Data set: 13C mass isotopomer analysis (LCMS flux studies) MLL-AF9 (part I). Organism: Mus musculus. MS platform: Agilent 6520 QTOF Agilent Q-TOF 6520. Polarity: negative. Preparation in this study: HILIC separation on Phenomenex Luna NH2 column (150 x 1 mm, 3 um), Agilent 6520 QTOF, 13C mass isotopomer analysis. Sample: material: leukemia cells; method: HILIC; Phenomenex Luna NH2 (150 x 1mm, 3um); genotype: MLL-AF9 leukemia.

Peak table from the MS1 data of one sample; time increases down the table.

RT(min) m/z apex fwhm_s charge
29.44 800.551 1.2e3 8 -
29.46 870.597 1.2e3 18 -
29.49 773.166 2.5e3 11 -
29.49 780.473 1.4e3 52 -
29.51 193.053 1.5e3 57 -
29.51 467.143 1.4e3 10 -
29.52 289.060 2.5e3 14 -
29.52 329.089 1.4e3 38 -
29.54 770.196 2.9e3 56 -
29.54 359.119 1.6e3 13 -
29.54 629.489 1.4e3 68 -
29.59 846.613 3.4e3 11 -
29.59 466.123 2.9e3 8 -
29.59 785.245 2.9e3 33 1
29.59 603.296 1.6e3 36 -
29.59 518.267 1.4e3 11 -
29.59 392.296 1.3e3 13 -
29.59 290.061 1.2e3 61 -
29.61 258.918 2.9e3 15 -
29.61 236.174 1.2e3 6 -
29.62 737.209 3.2e3 37 1
29.62 466.170 2.0e3 8 -
29.62 330.289 1.4e3 30 -
29.66 176.044 1.5e3 53 -
29.66 256.235 1.5e3 146 -
29.67 783.245 3.9e3 40 1
29.67 466.143 2.7e3 10 -
29.67 328.034 1.3e3 48 -
29.69 141.016 1.6e3 94 -
29.69 331.271 1.3e3 45 -
29.71 366.266 1.3e3 46 -
29.72 59.014 5.1e3 83 -
29.74 329.286 4.5e3 58 -
29.74 847.604 2.0e3 28 -
29.74 211.078 1.8e3 112 -
29.74 892.600 1.3e3 62 -
29.76 365.263 5.1e3 41 -
29.76 764.545 1.6e3 13 -
29.76 868.603 1.6e3 71 -
29.87 770.546 2.1e3 71 -
29.87 856.301 1.3e3 46 -
29.89 347.087 1.2e3 27 -
29.89 236.176 1.2e3 57 -
29.91 891.592 4.6e3 55 -
29.92 467.132 1.4e3 11 -
29.94 136.935 1.9e3 64 -
29.94 331.102 1.2e3 47 -
29.97 834.284 3.2e3 30 -
29.99 330.080 1.2e3 93 -
30.01 847.600 2.3e3 14 -
30.01 834.620 1.7e3 176 -
30.01 347.091 1.3e3 5 -
30.02 199.169 1.6e3 117 -
30.04 1043.248 1.4e3 73 -
30.06 762.531 2.2e3 61 -
30.06 467.133 1.4e3 5 -
30.07 441.255 2.9e3 12 -
30.11 672.494 4.9e3 140 1
30.11 466.143 2.5e3 8 -
30.11 297.151 2.2e3 60 -
30.12 846.590 4.1e3 7 -
30.12 347.088 1.4e3 25 -
30.16 392.289 1.5e3 92 -
30.17 593.258 1.6e3 35 -
30.19 778.560 1.2e3 104 -
30.19 430.973 1.2e3 95 -
30.22 1101.334 2.1e3 27 1
30.22 848.552 1.5e3 14 -
30.24 466.124 2.6e3 6 -
30.24 388.130 1.3e3 87 -
30.26 1041.247 1.5e3 73 -
30.26 950.219 1.3e3 69 -
30.27 865.588 1.6e3 26 -
30.27 575.117 1.2e3 88 -
30.29 293.175 2.0e3 31 -
30.29 764.555 1.8e3 28 -
30.31 359.116 1.7e3 143 -
30.32 949.218 1.6e3 52 -
30.32 193.054 1.3e3 35 -
30.34 441.258 2.9e3 7 1
30.37 893.251 1.7e3 72 -
30.37 951.218 1.2e3 62 1
30.39 129.091 1.5e3 145 -
30.39 504.097 1.4e3 116 1
30.41 519.272 1.5e3 10 -
30.41 516.154 1.2e3 76 -
30.41 128.037 1.2e3 10 -
30.42 857.266 1.3e3 42 -
30.51 702.516 1.7e3 75 -
30.52 631.487 1.3e3 36 -
30.52 347.085 1.2e3 6 -
30.52 647.467 1.2e3 34 -
30.54 892.251 3.6e3 71 -
30.54 241.213 1.2e3 7 -
30.56 680.567 1.7e3 89 -
30.56 249.974 1.6e3 50 -
30.56 907.281 1.3e3 41 -
30.56 870.609 1.2e3 56 -
30.57 293.176 1.6e3 123 -
30.59 904.305 2.1e3 45 -
30.59 232.923 1.4e3 29 -
30.61 241.215 1.2e3 21 -
30.62 445.131 2.5e3 71 -
30.64 345.089 3.0e3 52 -
30.64 261.055 1.5e3 53 -
30.66 903.303 3.0e3 42 -
30.66 701.514 2.7e3 46 -
30.66 905.303 2.3e3 47 1
30.71 400.053 1.6e3 90 -
30.71 765.581 1.3e3 92 -
30.74 647.468 1.6e3 10 -
30.76 769.550 1.2e3 64 -
30.77 780.562 1.2e3 15 -
30.81 878.544 1.5e3 9 -
30.81 639.208 1.4e3 223 -
30.82 673.493 1.8e3 16 -
30.84 814.559 3.9e3 79 1
30.84 850.591 2.3e3 64 -
30.84 347.090 1.4e3 31 -
30.91 286.102 1.2e3 30 -
30.92 849.587 4.4e3 68 -
30.92 752.535 1.9e3 105 -
30.94 823.568 5.6e3 143 1
30.94 561.319 2.4e3 95 1
30.94 279.232 1.3e3 56 -
30.96 701.520 2.9e3 17 -
30.96 774.160 1.3e3 10 -
30.97 121.030 1.7e3 173 -
30.97 816.574 1.2e3 77 -
30.99 330.081 1.5e3 15 -
31.06 848.592 1.5e3 24 -
31.06 656.562 1.3e3 24 -
31.07 756.477 2.0e3 18 1
31.07 563.318 1.2e3 62 -
31.12 467.146 1.5e3 8 -
31.12 702.526 1.2e3 8 -
31.12 756.546 1.2e3 10 -
31.14 847.602 3.2e3 150 -
31.14 804.581 1.5e3 62 -
31.14 876.618 1.4e3 45 -
31.14 870.626 1.4e3 99 -
31.14 771.568 1.2e3 151 -
31.19 770.565 2.7e3 142 -
31.19 1161.304 1.2e3 91 -
31.21 389.307 1.8e3 36 -
31.22 289.056 2.7e3 13 -
31.22 526.320 2.2e3 29 -
31.22 603.473 1.2e3 56 -
31.24 527.315 2.7e3 52 -
31.26 249.974 1.7e3 59 -
31.27 466.124 2.5e3 14 -
31.29 525.318 5.3e3 48 -
31.29 463.324 1.6e3 89 -
31.31 467.138 1.4e3 12 -
31.31 393.284 1.2e3 21 -
31.34 329.092 1.5e3 107 -
31.36 518.278 3.8e3 52 -
31.36 848.602 1.4e3 8 -
31.36 1163.303 1.2e3 94 -
31.39 389.119 1.2e3 42 -
31.41 519.270 2.4e3 37 -
31.41 439.281 2.4e3 57 1
31.41 265.146 1.6e3 99 -
31.41 444.232 1.3e3 23 -
31.41 681.541 1.2e3 14 -
31.42 539.323 1.7e3 57 1
31.42 290.062 1.2e3 59 -
31.44 802.565 2.8e3 94 -
31.46 702.530 1.2e3 25 -
31.47 345.087 3.4e3 62 -
31.51 764.576 2.5e3 120 -
31.51 211.077 1.5e3 30 -
31.51 779.578 1.4e3 10 -
31.51 656.562 1.4e3 9 -
31.51 328.032 1.3e3 132 -
31.51 339.196 1.2e3 24 -
31.52 441.274 2.4e3 13 -
31.52 400.053 1.4e3 27 -
31.54 331.101 1.5e3 65 -
31.56 370.242 1.6e3 171 -
31.57 176.044 1.7e3 111 -
31.57 199.168 1.3e3 114 -
31.57 603.475 1.2e3 88 -
31.59 701.528 3.0e3 54 -
31.59 655.506 1.7e3 50 -
31.59 330.079 1.4e3 28 -
31.61 756.538 1.7e3 8 -
31.61 776.563 1.3e3 25 -
31.62 679.529 1.7e3 74 -
31.62 467.139 1.4e3 21 -
31.64 516.153 1.4e3 28 -
31.64 331.104 1.2e3 5 -
31.64 232.923 1.2e3 69 -
31.66 407.155 1.8e3 49 -
31.67 271.155 1.9e3 78 -
31.67 878.543 1.3e3 48 -
31.67 312.906 1.3e3 81 -
31.69 289.058 3.1e3 136 -
31.69 774.155 1.4e3 200 -
31.69 330.082 1.4e3 20 -
31.69 479.170 1.3e3 19 -
31.74 803.571 1.9e3 77 -
31.74 682.572 1.6e3 12 -
31.74 848.590 1.5e3 42 -
31.74 249.975 1.5e3 19 -
31.74 331.098 1.4e3 13 -
31.77 729.557 2.5e3 137 -
31.77 211.079 1.4e3 26 -
31.77 1028.362 1.3e3 46 -
31.81 389.121 1.3e3 15 -
31.82 465.166 5.2e3 8 -
31.82 1027.361 3.1e3 60 -
31.82 445.228 2.1e3 38 -
31.82 680.564 1.7e3 68 -
31.82 423.091 1.7e3 153 1
31.84 176.044 1.5e3 35 -
31.84 389.304 1.4e3 6 -
31.86 805.985 5.1e3 11 1
31.86 261.055 2.1e3 80 -
31.86 705.990 1.6e3 11 -
31.86 331.102 1.5e3 20 -
31.87 1026.362 5.4e3 70 -
31.87 248.042 1.4e3 52 -
31.87 878.526 1.4e3 31 -
31.87 702.534 1.3e3 37 -
31.91 217.029 1.3e3 4 -
31.91 776.567 1.3e3 18 -
31.91 880.529 1.2e3 15 -
31.92 828.589 1.6e3 133 1
31.94 728.553 5.5e3 128 -
31.96 519.267 1.5e3 16 -
31.99 793.556 1.6e3 93 -
32.01 232.922 1.3e3 21 -
32.01 316.062 1.2e3 24 -
32.02 779.589 2.0e3 47 -
32.04 400.052 1.5e3 126 -
32.06 726.536 3.7e3 117 -
32.06 737.532 1.7e3 94 -
32.06 444.237 1.5e3 36 -
32.07 391.287 3.7e3 300 -
32.09 215.034 1.2e3 8 -
32.11 329.087 1.6e3 12 -
32.11 259.919 1.3e3 17 -
32.12 466.141 2.6e3 10 -
32.12 445.228 2.0e3 40 -
32.12 211.077 1.4e3 18 -
32.16 792.549 4.6e3 74 -
32.22 274.050 2.5e3 166 -
32.22 681.533 1.8e3 46 -
32.22 744.555 1.3e3 14 -
32.24 331.104 1.7e3 5 -
32.24 288.066 1.2e3 38 -
32.24 723.492 1.2e3 11 -
32.26 717.522 1.8e3 17 1
32.29 736.528 3.0e3 98 -
32.29 727.542 1.7e3 72 -
32.29 657.505 1.6e3 50 -
32.31 517.147 1.9e3 307 -
32.31 444.232 1.4e3 16 -
32.32 256.235 1.4e3 45 -
32.32 896.018 1.4e3 6 -
32.36 261.056 2.2e3 140 -
32.36 680.563 1.5e3 11 -
32.37 466.144 2.5e3 8 -
32.37 249.974 1.5e3 140 -
32.37 770.564 1.4e3 42 -
32.39 681.525 1.7e3 52 -
32.39 211.077 1.7e3 50 -
32.41 326.034 3.1e3 228 -
32.41 630.543 2.5e3 77 -
32.41 359.116 1.6e3 32 -
32.41 389.121 1.4e3 18 -
32.42 128.034 1.2e3 88 -
32.46 755.555 4.2e3 129 -
32.46 779.594 2.7e3 88 -
32.46 215.032 1.9e3 89 -
32.46 593.128 1.3e3 27 -
32.47 632.543 1.4e3 31 -
32.49 271.155 2.0e3 57 -
32.49 757.553 1.5e3 118 1
32.49 784.567 1.4e3 36 -
32.49 776.565 1.3e3 95 -
32.49 257.923 1.3e3 133 -
32.49 701.521 1.3e3 11 -
32.51 778.589 5.1e3 135 -
32.51 631.488 2.2e3 134 -
32.51 330.079 1.8e3 6 -
32.51 870.639 1.3e3 42 -
32.52 704.557 1.3e3 35 -
32.54 756.552 3.8e3 133 -
32.54 516.153 1.6e3 119 -
32.56 331.102 1.6e3 21 -
32.56 248.043 1.5e3 50 -
32.56 544.484 1.2e3 73 -
32.59 176.045 1.4e3 35 -
32.64 656.556 1.7e3 50 -
32.66 466.138 2.8e3 15 -
32.66 519.269 2.1e3 39 -
32.66 312.907 1.5e3 84 -
32.67 445.227 1.8e3 15 -
32.67 330.918 1.8e3 154 -
32.71 444.237 1.3e3 22 -
32.71 193.053 1.3e3 145 -
32.72 208.933 1.9e3 135 -
32.72 680.557 1.5e3 116 -
32.72 328.030 1.4e3 28 -
32.74 631.552 1.5e3 82 -
32.77 783.568 3.1e3 119 1
32.77 504.097 1.8e3 194 -
32.77 176.042 1.3e3 22 -
32.81 467.137 1.3e3 17 -
32.81 232.924 1.2e3 27 -
32.84 823.581 1.5e3 28 -
32.84 197.806 1.4e3 114 -
32.87 370.242 1.4e3 75 -
32.87 632.538 1.2e3 16 -
32.89 215.031 1.9e3 50 -
32.89 657.504 1.8e3 22 -
32.89 389.120 1.2e3 60 -
32.91 345.087 3.4e3 48 -
32.91 248.043 1.8e3 39 -
32.91 331.097 1.7e3 16 -
32.91 656.557 1.7e3 12 -
32.91 328.033 1.2e3 63 -
32.92 293.175 1.3e3 41 -
32.92 806.996 1.2e3 5 -
32.94 423.092 1.7e3 28 -
32.94 259.920 1.2e3 14 -
32.97 630.546 2.9e3 40 -
32.99 805.613 4.9e3 145 -
32.99 257.923 1.3e3 34 -
33.01 217.031 1.3e3 37 -
33.01 290.064 1.2e3 21 -
33.02 632.549 1.4e3 52 -
33.06 359.113 1.5e3 35 -
33.06 675.486 1.2e3 81 -
33.07 466.125 2.8e3 13 -
33.07 466.173 2.5e3 13 -
33.07 271.153 1.6e3 9 -
33.09 445.229 2.0e3 41 -
33.09 847.631 1.6e3 16 -
33.09 248.040 1.4e3 8 -
33.11 892.626 2.0e3 124 1
33.11 832.606 1.5e3 45 -
33.11 593.133 1.3e3 37 -
33.12 389.307 1.7e3 152 -
33.14 824.514 1.6e3 12 -
33.16 891.632 4.5e3 100 -
33.16 331.102 1.7e3 7 -
33.17 347.087 1.8e3 17 -
33.19 822.585 2.1e3 19 -
33.21 271.154 1.6e3 12 -
33.22 824.498 1.9e3 6 -
33.24 631.554 1.4e3 13 -
33.24 256.234 1.2e3 38 -
33.26 467.145 1.3e3 6 -
33.32 657.505 1.6e3 14 -
33.34 345.088 3.4e3 13 -
33.34 289.056 2.6e3 7 -
33.34 516.283 1.2e3 8 -
33.39 265.147 1.3e3 79 -
33.46 906.635 1.7e3 76 1
33.46 631.491 1.6e3 11 -
33.47 331.100 1.6e3 46 -
33.47 631.553 1.4e3 11 -
33.47 444.236 1.2e3 53 -
33.49 593.130 1.2e3 40 -
33.51 844.617 2.4e3 12 -
33.52 656.547 1.6e3 49 -
33.52 370.245 1.3e3 14 -
33.56 345.087 2.8e3 8 -
33.59 730.569 1.6e3 10 -
33.61 423.091 1.6e3 52 -
33.62 311.164 1.2e3 14 -
33.64 466.150 2.2e3 35 -
33.64 631.520 1.4e3 9 -
33.66 794.557 1.6e3 11 -
33.66 325.182 1.3e3 42 -
33.67 830.611 2.5e3 101 -
33.69 632.545 1.4e3 11 -
33.71 345.091 3.0e3 30 1
33.71 675.336 1.3e3 94 -
33.72 632.556 1.3e3 7 -
33.72 199.168 1.3e3 12 -
33.81 281.248 1.2e3 21 -
33.84 826.501 1.5e3 71 1
33.84 271.154 1.3e3 29 -
33.86 725.519 1.3e3 6 -
33.87 227.200 1.3e3 130 -
33.87 290.062 1.2e3 97 -
33.89 215.032 1.4e3 50 -
33.91 293.175 1.4e3 31 -
33.92 445.227 1.7e3 44 -
33.94 683.586 1.3e3 33 -
33.96 330.921 1.2e3 10 -
33.97 718.529 3.4e3 116 -
34.04 631.489 1.6e3 33 -
34.04 825.503 1.4e3 88 -
34.07 675.515 1.3e3 9 -
34.09 257.924 1.3e3 14 -
